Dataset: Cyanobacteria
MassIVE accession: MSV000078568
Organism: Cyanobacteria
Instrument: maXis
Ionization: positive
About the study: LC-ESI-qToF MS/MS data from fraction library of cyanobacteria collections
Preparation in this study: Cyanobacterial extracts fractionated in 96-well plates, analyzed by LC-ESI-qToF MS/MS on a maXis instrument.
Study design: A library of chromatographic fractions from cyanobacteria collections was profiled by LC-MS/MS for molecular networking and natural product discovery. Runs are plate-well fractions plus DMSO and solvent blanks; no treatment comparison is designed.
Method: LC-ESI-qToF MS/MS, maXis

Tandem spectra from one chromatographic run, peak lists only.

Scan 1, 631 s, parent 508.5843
[508.582,10000]
[506.565,1113]
[226.949,985]
[474.302,931]
[135.051,839]
[257.296,839]
[439.144,839]
[462.170,839]
[465.376,821]
[470.249,821]

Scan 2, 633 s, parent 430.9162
[226.952,10000]
[362.931,2922]
[158.965,2510]
[429.377,1235]
[429.212,1091]
[363.261,1049]
[227.952,1029]
[175.045,988]
[403.244,988]
[228.955,947]

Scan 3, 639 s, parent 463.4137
[463.413,10000]
[461.397,5752]
[226.953,232]

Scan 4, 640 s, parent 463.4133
[461.397,10000]
[463.411,9141]
[226.951,789]

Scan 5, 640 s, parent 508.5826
[508.581,10000]
[439.162,933]
[469.431,522]
[470.364,522]
[506.814,485]
[275.163,466]
[207.093,457]
[480.853,457]
[276.158,448]
[308.917,439]

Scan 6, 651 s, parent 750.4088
[709.376,10000]
[711.377,5771]
[710.379,5737]
[712.382,3120]
[226.951,2991]
[695.340,1672]
[320.870,1511]
[363.924,1415]
[227.951,1206]
[696.359,948]

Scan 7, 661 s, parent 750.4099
[709.382,10000]
[711.381,5605]
[710.386,4041]
[712.381,2097]
[713.388,532]

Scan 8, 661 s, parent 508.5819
[508.584,10000]
[256.270,786]
[226.951,642]
[352.755,620]
[506.805,620]
[318.793,565]
[371.153,565]
[465.362,565]
[499.355,565]
[489.803,554]

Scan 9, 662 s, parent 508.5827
[508.577,10000]
[506.787,804]
[256.267,789]
[253.880,744]
[286.294,744]
[506.570,744]
[498.310,729]
[284.337,699]
[256.307,685]
[464.523,670]

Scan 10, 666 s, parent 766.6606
[226.950,10000]
[158.964,3718]
[766.654,3545]
[430.908,2891]
[498.899,2448]
[566.892,1908]
[634.871,1156]
[500.386,1060]
[702.848,1041]
[763.547,1021]

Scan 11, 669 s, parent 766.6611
[226.951,10000]
[430.912,4763]
[498.905,4158]
[158.966,3347]
[362.929,2898]
[566.887,2360]
[766.664,2090]
[408.344,2000]
[227.957,1820]
[763.557,1505]

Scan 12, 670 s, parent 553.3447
[497.276,10000]
[498.283,3884]
[550.622,2146]
[441.212,1241]
[551.633,1191]
[254.285,968]
[509.541,881]
[551.360,869]
[551.408,844]
[442.216,682]
